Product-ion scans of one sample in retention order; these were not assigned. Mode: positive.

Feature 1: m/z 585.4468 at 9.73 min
585.4458 100
583.3610 16
583.3080 28
582.9953 12
582.3622 18
521.0435 12
480.9483 13
369.1420 14
362.1495 13
351.2140 14
345.1516 12
341.1460 19
325.1578 12
313.1168 16
305.1610 20
293.1212 13
281.1238 25
269.1168 14
267.1212 16
260.0323 13
241.0607 17
237.0906 13
228.9964 12
227.0231 12
217.0625 17
209.0631 13
193.1029 12
193.0617 22
191.0872 12
177.0004 14
161.0010 15
159.0181 12
123.0127 13
109.0723 12
90.9456 21
80.9167 13

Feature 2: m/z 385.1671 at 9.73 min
383.2643 46
383.1945 50
383.1583 100
369.0825 14
343.0881 15
301.1125 16
292.1462 16
261.9980 14
255.1078 45
253.9800 14
253.0955 36
250.1006 15
217.1062 18
217.0680 14
216.9039 27
212.1112 14
209.0616 28
197.0613 24
195.0771 14
193.0306 14
184.0466 14
181.0625 28
179.0804 24
179.0457 30
178.0760 14
156.9622 14
138.0407 14
135.0575 32
124.9926 27
124.0167 13
123.0553 13
123.0171 62
122.0789 17
101.0424 14
95.0163 39
90.9457 25

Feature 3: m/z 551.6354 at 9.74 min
551.6299 100
549.3681 3
549.3205 3
549.2783 4
549.2278 2
513.3353 3
505.0780 2
502.2663 3
436.2128 3
425.1285 3
422.2856 2
415.2776 2
381.1383 3
351.1624 2
336.9451 2
332.2932 3
319.1720 3
313.1572 3
311.1325 4
307.1360 3
299.3418 9
298.3344 18
297.1209 4
296.3224 4
264.9884 2
253.1266 3
249.1275 2
226.9459 3
216.9042 6
211.0752 4
209.0631 6
181.0727 3
165.0304 2
140.0439 2
123.0193 3
90.9462 4

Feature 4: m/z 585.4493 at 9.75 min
585.4489 100
583.6055 17
583.3155 14
583.2700 18
582.3138 8
542.9415 9
541.4154 11
541.3052 9
529.4009 8
527.4094 9
473.2402 8
409.1263 9
393.1500 14
377.9010 9
353.2281 8
352.8963 9
351.1592 9
344.2139 8
339.2006 8
329.1599 11
295.1337 8
289.1245 11
281.1367 9
255.1038 8
237.0982 8
224.0615 9
209.0986 10
197.0596 9
187.0331 10
179.0900 10
175.0138 9
154.0334 8
151.0485 9
140.0441 11
123.0130 8
116.0530 8

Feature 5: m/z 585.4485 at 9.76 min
585.4495 100
583.3917 5
583.3349 7
583.2726 12
582.3617 4
582.2836 5
443.2158 4
387.1822 4
383.1557 4
363.1758 6
341.1595 4
328.1748 4
323.1233 4
295.0102 4
289.9508 5
279.1809 4
277.1332 5
277.0945 4
273.1500 5
267.1060 4
257.9509 4
253.1219 4
249.0976 6
248.8183 4
244.0590 4
236.0692 4
223.0780 4
210.0859 4
203.0852 4
197.0576 4
193.0670 4
183.0410 4
181.0667 4
146.9819 8
123.0139 6
113.0329 6

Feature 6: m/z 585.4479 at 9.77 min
585.4511 100
583.3734 7
583.3526 6
583.2905 15
583.2336 6
582.9265 4
582.3295 6
582.2551 5
541.4236 4
529.3806 4
518.9680 5
447.1248 4
411.2402 5
359.1593 5
348.9282 4
329.1526 9
319.1469 4
311.1362 4
309.0539 4
296.1532 4
283.1021 4
278.9295 5
267.1534 4
267.0772 4
263.0774 5
255.0074 4
253.1266 6
239.0696 4
206.8806 4
192.1015 4
181.0656 4
170.9414 4
145.0750 4
124.0202 4
102.9848 4
80.9161 15

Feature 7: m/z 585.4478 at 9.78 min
585.4407 100
583.4282 5
583.3448 8
583.2692 5
582.3427 4
582.2564 7
527.1821 5
525.8936 5
515.2588 7
499.2172 4
479.1048 5
471.2588 5
435.1899 6
426.0794 5
395.1391 9
381.1526 5
335.1681 4
315.1135 4
311.0744 5
309.1563 4
309.1198 6
293.1351 5
280.0083 4
273.0734 6
259.1665 5
217.0311 5
197.0627 4
191.0507 5
184.9583 5
181.0647 4
166.0396 5
136.9656 6
130.9848 4
123.0155 8
102.9858 4
80.9155 4

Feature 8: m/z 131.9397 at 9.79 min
131.9370 61
126.0492 4
123.9385 6
122.9469 5
121.9405 100
103.9268 8
90.8796 2
86.9713 2
86.0657 8

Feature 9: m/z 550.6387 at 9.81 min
548.6086 8
548.3937 8
548.3488 17
548.2507 8
547.3814 10
547.3101 10
466.9712 8
393.8322 8
357.1407 8
352.8820 8
352.1184 9
325.1549 11
319.1906 8
311.1389 13
299.3370 17
298.3336 100
296.3188 16
296.1043 9
251.1134 12
251.0727 8
243.0909 12
237.0935 8
235.1212 21
232.0478 8
222.8658 13
218.9038 8
209.0593 14
197.1077 9
197.0620 11
179.0482 10
177.0738 16
137.0305 9
123.0135 20
90.9460 22
82.9141 10
80.9175 12

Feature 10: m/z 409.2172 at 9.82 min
407.2000 100
353.1571 32
352.1625 29
349.2602 24
349.1516 39
347.1342 41
321.1899 21
309.2510 21
297.0399 21
282.1324 22
275.1134 27
243.2747 27
243.0498 21
237.1288 23
237.0958 45
219.0825 22
209.0618 31
205.0248 29
204.9880 20
203.0816 43
195.0805 49
186.9402 25
185.0556 21
179.0882 38
179.0501 30
178.8643 23
175.1242 23
163.0530 33
153.0283 23
135.0556 24
126.0016 24
123.0913 27
123.0167 39
107.9398 24
90.9371 21
80.9167 82

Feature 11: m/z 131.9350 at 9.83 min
131.9379 46
122.9421 8
121.9398 100
115.0270 3
103.9257 16
90.9073 2

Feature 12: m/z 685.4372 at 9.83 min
685.4365 100
683.5102 4
683.3486 7
682.3668 3
629.5796 3
627.5863 5
619.0134 3
598.5818 3
525.1492 3
513.2726 3
457.2268 3
430.9137 3
418.2589 3
409.4052 3
399.1676 4
379.1680 3
369.2019 3
365.1472 5
284.1427 3
275.1812 3
273.0501 3
267.1000 4
253.1270 3
251.0741 3
249.0924 5
215.1080 3
197.0639 3
185.0309 3
181.8526 3
179.0446 3
177.0685 3
176.0404 3
99.8536 3
90.9454 5
80.9181 3
79.9952 3

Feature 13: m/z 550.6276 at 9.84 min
550.6262 100
548.4034 1
548.3589 2
542.5421 1
490.4941 1
489.2274 1
481.2564 2
444.9697 1
403.3242 1
387.1658 1
377.2238 2
375.2112 3
366.3958 1
365.1799 1
365.1383 1
354.8282 1
305.1976 1
299.3366 1
298.3361 9
295.1404 1
282.9882 1
278.1259 1
267.1039 2
264.0939 1
262.9319 1
261.7380 1
251.0695 1
223.1215 1
193.1041 1
187.0865 1
184.9686 1
138.0014 1
123.0134 1
118.9816 2
90.9466 1
77.9372 1

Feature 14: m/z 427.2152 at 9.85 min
425.3556 12
425.3157 17
425.2054 100
367.1808 17
347.2142 12
342.0290 14
313.1482 14
295.1380 44
294.1238 12
293.0354 13
261.0229 13
258.8120 21
258.7366 18
256.8219 12
237.0904 21
220.1183 12
211.0820 14
210.0630 18
201.1138 13
201.0749 13
199.0175 13
197.0610 37
195.0798 26
195.0462 19
193.0684 21
184.9672 17
183.0429 15
181.0569 15
174.9762 18
166.0386 12
163.0517 28
124.0625 14
123.0573 12
123.0188 27
115.0487 16
90.9488 16

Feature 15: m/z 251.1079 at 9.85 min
251.1098 100
249.2067 8
235.1577 8
234.1380 10
206.1193 7
203.9141 7
193.2253 5
193.0594 8
193.0333 9
192.0129 10
191.0838 6
191.0032 10
184.1360 10
181.9346 9
163.0764 13
155.1225 5
151.0950 8
135.0649 8
123.0199 15
111.0156 9
90.9494 7
82.9155 23
80.9176 17

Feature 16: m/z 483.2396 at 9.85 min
483.2372 81
481.3318 37
481.2428 100
481.1913 22
437.1728 14
424.9382 16
417.1744 15
407.2015 20
367.2253 18
367.1689 15
351.1588 18
347.2481 16
339.1728 15
321.1293 20
315.0935 15
309.1720 16
307.1397 14
295.1419 17
283.1054 15
269.0764 18
255.1053 26
251.1119 21
245.1652 16
237.0929 29
235.1159 15
219.0854 14
209.0675 28
207.0740 22
197.0549 15
193.1004 23
181.0659 25
179.0480 20
115.0515 16
98.0308 15
90.9456 30
80.9188 14

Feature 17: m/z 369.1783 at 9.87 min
369.1762 100
367.3648 10
367.2045 41
367.1625 81
367.1253 20
349.1855 8
333.1104 9
313.1269 8
311.1330 14
309.1100 8
305.9616 9
289.2191 8
283.0931 8
279.1210 12
253.1242 13
242.9060 10
239.0772 9
236.1088 13
232.8767 8
223.0760 12
221.0961 14
212.0803 11
210.1095 8
197.0645 10
195.0770 14
179.0865 13
178.8319 8
175.9339 16
141.0928 9
138.0417 8
137.0298 9
130.0409 9
123.0160 24
108.9991 8
80.9165 31
79.9925 13

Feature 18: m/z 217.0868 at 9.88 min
217.0867 100
193.9441 2
192.9789 1
191.0022 2
173.0668 1
158.9432 2
148.9142 2
121.0789 2
118.0252 2
117.0123 2
114.0617 2
90.9467 19
82.9149 3
80.9162 32

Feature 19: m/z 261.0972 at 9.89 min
222.1088 40
217.0696 43
214.9732 34
206.1050 39
205.0648 39
205.0241 100
202.0888 33
176.9899 43
175.0187 37
166.0796 51
156.9980 45
138.0778 54
132.9598 57
125.0101 55
118.9833 56
118.0605 67
117.9327 40
95.9909 44
90.9473 89
80.9172 43

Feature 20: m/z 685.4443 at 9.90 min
685.4369 100
683.6010 3
683.4399 3
683.3658 6
683.3218 5
682.5558 3
682.4585 3
670.7436 4
643.0194 2
627.5643 3
560.2787 2
553.0329 2
487.2150 3
449.7212 3
410.9828 3
394.9805 3
371.1016 3
369.1813 4
353.1645 2
329.1528 5
315.1652 3
314.0970 3
313.1454 3
305.0912 2
295.0986 3
266.9773 2
265.0891 5
253.0873 3
245.0594 2
195.0863 5
194.0403 3
193.0623 3
191.0547 3
137.1085 2
137.0341 3
136.9842 3

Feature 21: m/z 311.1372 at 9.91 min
311.1364 100
309.1941 14
309.1561 44
309.1216 38
292.9811 8
268.2856 29
253.1259 18
253.0906 25
251.1258 10
250.1454 10
249.0947 21
243.9269 18
242.8345 9
239.0690 9
237.0963 29
233.0599 8
221.1059 8
195.0844 11
188.9483 9
185.0468 8
184.1462 10
181.0646 27
179.0874 9
179.0465 9
178.0705 9
177.0630 11
165.0320 8
155.0472 15
139.0414 9
138.0388 11
137.0336 23
123.0175 24
107.9391 12
90.9449 9
82.9157 8
80.9168 16

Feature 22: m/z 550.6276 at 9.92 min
550.6254 100
548.6075 1
548.3323 1
548.2963 1
497.1777 1
477.2382 1
395.2016 1
385.1008 1
383.1957 1
370.0774 1
350.2327 1
338.2202 1
323.1284 1
318.0060 1
307.1299 1
303.1530 1
299.3359 3
298.3342 12
297.3293 1
296.3236 1
291.0998 1
278.1392 1
276.8592 1
265.1555 1
261.1229 1
235.1111 1
223.0814 2
207.0819 1
201.0755 1
190.9469 1
176.9913 1
161.9912 1
158.9460 1
134.9782 1
132.9614 1
129.9624 1

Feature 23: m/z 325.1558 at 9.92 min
325.1569 100
323.1414 70
287.1196 10
282.3072 20
280.1375 10
278.1352 13
267.1837 13
267.1007 26
266.0926 11
263.1097 10
255.0978 9
235.1203 21
235.0800 13
233.0706 15
220.0904 10
215.8623 11
209.0605 20
197.0629 23
195.0880 9
193.0576 11
191.0150 11
189.0294 10
187.9749 11
181.0630 12
169.0215 10
163.0554 10
158.9424 35
144.0337 12
132.9595 10
128.0806 10
123.0180 13
104.9632 13
90.9458 50
84.0363 9
82.9768 11
76.9655 13

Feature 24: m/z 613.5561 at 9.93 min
613.5576 100
611.3268 54
611.2543 14
610.3448 35
577.5303 11
555.3345 9
531.2479 11
513.3127 10
490.1844 10
476.0013 10
467.2606 10
396.0584 9
358.9723 12
349.1127 12
334.1893 9
325.1646 10
285.1222 16
281.1275 14
258.9627 19
255.0471 10
241.0398 12
239.1260 12
239.0012 9
221.1020 17
219.0475 11
218.8968 11
202.8042 9
197.0900 9
193.0611 11
181.0682 11
177.0698 14
175.0154 13
167.0468 11
164.0604 10
148.9158 12
123.0157 22

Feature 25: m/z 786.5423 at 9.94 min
786.5448 11
784.6515 6
784.4929 6
783.6494 10
783.4188 7
783.3109 6
722.8053 5
665.4739 13
664.4529 27
663.4529 37
608.3934 10
607.4260 5
561.2905 5
495.2570 9
491.2175 7
479.2516 7
439.1977 7
425.2550 6
395.1935 6
383.1262 6
368.9439 5
309.1260 5
305.0620 7
279.8062 6
259.0727 7
258.1287 6
255.1000 6
210.0608 9
204.9918 6
180.0959 6
177.0737 6
164.9638 6
125.0617 19
124.0619 100
123.0165 14
122.0716 62

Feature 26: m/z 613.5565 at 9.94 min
613.5501 100
611.5248 16
611.2760 17
611.0123 13
610.3740 32
610.3428 35
609.3420 12
541.3045 15
497.2332 22
486.2496 13
448.9554 14
405.1390 12
388.2249 12
387.9968 12
385.2292 12
371.1637 13
369.1787 15
353.1446 15
329.1476 19
295.1449 15
294.1241 12
293.1616 12
277.2143 14
277.0583 13
269.0916 13
253.0632 12
247.0735 23
240.9007 13
223.0722 21
216.9076 15
197.0582 14
194.0928 12
184.0888 12
181.0615 17
167.0397 12
90.9502 14

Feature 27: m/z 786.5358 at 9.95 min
786.5360 5
784.6349 7
784.4542 5
783.6518 10
783.4722 6
783.1929 4
702.5973 4
665.4672 10
664.4529 19
663.4555 35
616.9943 4
607.3870 17
551.3321 22
497.2790 5
495.2630 17
483.1820 4
450.9848 4
449.2967 4
441.2134 4
333.1241 5
327.0657 7
317.0934 4
248.8799 5
237.0936 7
226.8953 4
206.8800 4
191.0458 5
174.9840 4
147.0191 4
140.0495 5
139.0380 4
128.0489 4
125.0651 11
124.0607 100
123.0743 12
122.0709 78

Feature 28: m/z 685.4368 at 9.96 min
685.6031 1
685.4370 100

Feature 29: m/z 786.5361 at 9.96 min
784.6290 4
783.7366 7
783.1824 4
782.6814 5
665.4582 4
664.4551 19
663.4531 39
608.3951 11
607.3913 13
589.0582 4
581.2714 4
569.3043 4
551.3341 17
541.3984 4
497.2659 4
496.2675 12
495.2560 16
467.2118 4
439.1903 13
437.9879 4
437.1959 4
433.2590 4
383.1341 14
361.1501 4
327.0630 8
321.9146 4
255.1045 4
251.0337 5
247.0278 4
209.0978 7
208.0464 4
181.0566 4
140.0350 4
124.0611 100
123.0760 6
122.0700 39

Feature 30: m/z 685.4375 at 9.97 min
685.4373 100

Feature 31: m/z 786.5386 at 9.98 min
786.5429 9
784.8346 3
783.7265 3
783.6873 2
699.5393 3
664.4556 18
663.4589 28
608.3922 6
607.3906 10
553.3265 3
551.3258 15
496.2613 5
495.2621 17
461.3302 2
446.9949 2
439.1984 11
427.1606 3
416.2758 2
383.7769 2
375.2463 3
328.0707 3
327.0714 8
268.9487 3
237.0923 3
222.0297 3
212.9938 3
209.0590 3
192.0567 2
181.0648 2
157.0634 2
125.0655 9
124.0619 100
123.0774 3
122.0944 2
122.0704 66
122.0471 3

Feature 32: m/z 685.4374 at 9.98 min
685.4373 100

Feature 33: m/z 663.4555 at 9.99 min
663.4581 100
661.4977 10
661.4417 8
660.5906 6
660.4755 8
608.3829 12
607.3931 42
601.2540 5
552.3331 31
551.3278 41
543.2629 5
497.2682 16
496.2638 33
495.2621 74
453.2884 6
439.1988 29
395.9907 5
384.1368 8
383.1336 44
328.0786 10
327.0662 33
312.1383 6
295.1402 6
292.9344 5
277.0769 6
271.0517 6
252.0349 9
238.0977 11
216.8622 6
209.0692 6
206.0374 5
198.0708 6
191.0860 6
160.9986 8
113.0302 6
109.0761 5

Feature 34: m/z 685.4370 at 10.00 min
685.4371 100

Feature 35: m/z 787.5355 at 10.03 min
787.5402 3
723.4310 2
665.4888 4
664.4625 20
663.4542 40
609.4019 3
608.3950 5
607.3905 17
552.3278 3
551.3220 5
518.5311 2
496.2638 6
495.2602 15
440.2018 5
439.2008 6
383.1311 7
327.0641 4
125.0634 11
124.0611 100
123.0740 4
122.0706 51
82.9115 2

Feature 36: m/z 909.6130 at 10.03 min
907.4227 6
905.6434 5
905.2145 5
897.4879 8
878.8016 5
875.1998 5
870.7844 6
841.4500 5
685.4412 15
637.0651 5
613.5528 6
548.9912 5
544.4429 5
533.2293 5
503.0837 5
475.2713 5
474.2756 5
404.0394 5
381.1780 7
355.0718 6
344.8800 10
295.1092 5
250.1666 5
249.0944 9
248.1545 15
247.1502 100
247.0747 6
245.1365 5
245.0739 8
217.0970 7
196.0480 5
185.0324 5
132.9633 10
125.0698 6
124.0610 33
122.9984 6

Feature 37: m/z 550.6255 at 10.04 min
550.6268 100
548.6293 1
548.3123 1
547.3542 1
547.3152 1
512.9882 1
510.9946 1
493.2294 1
492.2991 1
487.3345 1
435.1377 1
427.2388 1
423.1499 1
391.6991 1
373.1331 1
362.9296 1
359.0961 1
337.1701 1
334.2362 1
334.2115 1
325.0003 1
301.1683 1
299.3322 1
298.3356 10
296.3147 1
286.1342 1
261.1294 1
237.1268 1
215.0470 1
185.0617 1
184.9615 1
173.1269 1
165.0596 1
163.0487 1
157.9750 1
141.0622 1

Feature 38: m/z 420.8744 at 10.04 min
419.3125 93
419.2689 100
419.2007 93
365.1931 64
365.1455 37
361.2625 61
360.1923 36
358.9800 36
347.2394 39
316.0971 37
305.0867 61
305.0255 37
301.1263 35
285.0725 37
263.1534 61
256.0051 46
245.0654 46
235.1135 40
235.0782 48
226.9385 88
218.8998 56
216.9015 43
209.0617 40
198.9784 42
196.0045 37
177.0649 46
173.1156 46
158.9817 42
158.9515 47
146.9786 45
145.0256 43
139.0110 36
132.9647 36
123.0200 40
99.0153 46
90.9477 72

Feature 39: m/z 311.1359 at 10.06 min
311.1345 100
309.1581 36
309.1214 32
293.1636 8
291.1091 6
275.0321 7
270.9642 8
254.2119 13
253.0899 8
240.9535 7
237.0920 11
235.1095 12
193.0638 12
191.0491 8
183.1832 10
181.0626 17
177.0662 12
176.1261 7
174.0311 8
168.0426 8
164.0595 10
163.0559 7
158.9429 10
155.0456 10
151.0481 14
142.9174 8
139.0500 7
124.9984 9
123.0170 11
122.9966 10
113.0323 9
111.0199 9
101.0281 7
85.0689 10
82.9114 7
80.9131 8

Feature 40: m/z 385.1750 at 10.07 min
385.1782 100
383.3222 16
383.2691 50
383.1914 43
383.1553 39
327.1299 10
311.1375 23
287.0294 11
256.1689 11
255.1039 26
251.0369 10
238.0963 9
235.9335 11
227.0147 11
221.0939 11
216.9074 16
213.0226 11
197.0590 12
188.1220 10
183.0415 19
181.0667 29
169.0291 12
165.0614 9
154.9777 12
153.0265 15
145.0417 17
139.0121 11
137.0318 14
134.0486 10
124.9952 23
123.0168 17
122.0430 15
109.0771 16
97.0345 11
83.0552 9
80.9165 18

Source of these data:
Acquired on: maXis
This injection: run type: blank
Data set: 20200205 FecalKit LCMS Evaluation
